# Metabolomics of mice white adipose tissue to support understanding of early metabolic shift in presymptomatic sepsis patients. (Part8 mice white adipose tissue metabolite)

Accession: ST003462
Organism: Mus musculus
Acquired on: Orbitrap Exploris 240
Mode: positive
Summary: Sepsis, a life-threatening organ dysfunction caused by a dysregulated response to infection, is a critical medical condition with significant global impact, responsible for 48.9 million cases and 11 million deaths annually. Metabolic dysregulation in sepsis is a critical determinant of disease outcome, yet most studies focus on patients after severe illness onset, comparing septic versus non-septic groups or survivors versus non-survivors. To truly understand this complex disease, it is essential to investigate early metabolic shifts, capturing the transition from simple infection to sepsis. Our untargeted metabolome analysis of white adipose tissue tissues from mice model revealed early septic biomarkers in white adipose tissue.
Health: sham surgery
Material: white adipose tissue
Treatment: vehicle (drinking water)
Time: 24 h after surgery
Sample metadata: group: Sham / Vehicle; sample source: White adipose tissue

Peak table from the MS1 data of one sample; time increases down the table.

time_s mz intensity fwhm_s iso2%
656 461.363 9.0e4 17 -
657 540.447 5.1e5 5 -
657 513.322 8.9e4 13 -
657 551.345 8.9e5 6 -
657 620.404 2.7e5 5 -
657 716.516 1.4e5 9 -
657 820.600 1.3e5 4 -
658 399.358 4.7e5 5 -
658 584.437 2.0e5 6 -
658 397.304 1.1e5 4 -
658 421.340 9.8e4 3 -
659 776.572 1.9e5 5 -
659 369.428 9.4e4 53 -
659 532.710 8.9e4 22 -
659 529.332 7.7e5 6 -
659 536.390 1.0e5 9 -
659 557.348 9.5e4 9 -
660 732.547 3.0e5 5 -
660 468.290 1.1e5 5 -
660 469.295 1.0e5 12 -
661 514.376 8.9e4 9 -
661 699.267 2.8e5 97 -
661 492.364 1.1e5 9 -
661 272.258 8.7e4 23 -
662 660.308 9.2e5 116 -
662 253.214 6.3e5 5 -
662 507.319 6.3e5 6 -
662 688.521 4.3e5 5 -
662 255.232 4.2e5 7 -
662 584.473 2.1e5 5 -
662 237.221 1.9e5 5 -
662 242.248 1.0e5 4 -
662 470.351 9.1e4 9 -
662 760.542 9.0e4 3 -
663 664.428 1.5e5 4 -
663 579.361 9.7e4 5 -
663 85.101 9.1e4 110 -
664 644.495 6.5e5 5 -
664 485.306 3.8e5 6 -
664 716.515 1.0e5 5 -
665 952.578 2.4e5 6 -
665 496.384 1.6e5 11 -
665 600.468 7.7e5 5 -
665 544.338 2.3e5 5 -
666 678.338 4.3e5 120 -
666 496.340 1.3e5 5 -
666 708.457 1.3e5 5 -
666 491.309 9.8e4 29 -
666 174.962 9.6e4 32 -
667 908.552 3.4e5 6 -
667 429.240 1.4e5 12 -
667 628.500 1.1e5 5 -
667 422.327 1.1e5 9 -
667 167.034 1.0e5 9 -
667 452.358 9.8e4 11 -
667 556.442 8.6e5 5 -
667 661.312 2.7e5 112 -
667 463.293 1.4e5 6 -
668 413.266 9.6e5 12 -
668 698.264 8.9e5 113 -
668 358.368 1.9e5 6 -
668 286.274 1.1e5 9 -
668 198.185 9.6e4 145 -
668 365.303 9.1e4 30 -
669 512.416 1.0e6 5 -
669 683.293 6.5e5 104 -
669 864.526 4.2e5 6 -
669 352.321 1.0e5 7 -
669 701.409 9.4e4 104 -
669 71.086 3.0e5 16 -
669 628.463 1.7e5 6 -
670 312.362 1.9e5 10 -
670 521.829 9.9e4 7 -
671 820.499 4.6e5 7 -
671 292.285 3.5e5 5 -
671 297.240 1.9e5 6 -
671 512.795 9.7e4 8 -
671 513.322 9.6e4 63 -
671 326.147 9.1e4 13 -
671 760.463 9.1e4 8 -
671 187.133 8.8e4 23 -
672 115.038 1.2e5 9 -
672 109.065 8.7e4 55 -
673 407.336 1.2e5 3 -
673 675.261 1.1e5 5 -
673 363.311 7.0e5 5 -
673 776.473 5.1e5 6 -
673 659.288 3.0e5 7 -
673 637.305 2.8e5 6 -
673 512.316 1.1e5 5 -
674 319.284 1.1e6 5 -
674 336.311 6.8e5 5 -
674 389.306 9.6e4 5 -
675 565.855 8.9e4 40 -
675 540.411 2.0e5 7 -
675 151.112 1.0e5 197 -
675 492.364 8.8e4 7 -
676 732.447 3.5e5 6 -
676 470.350 1.1e5 8 -
676 327.078 1.0e5 13 -
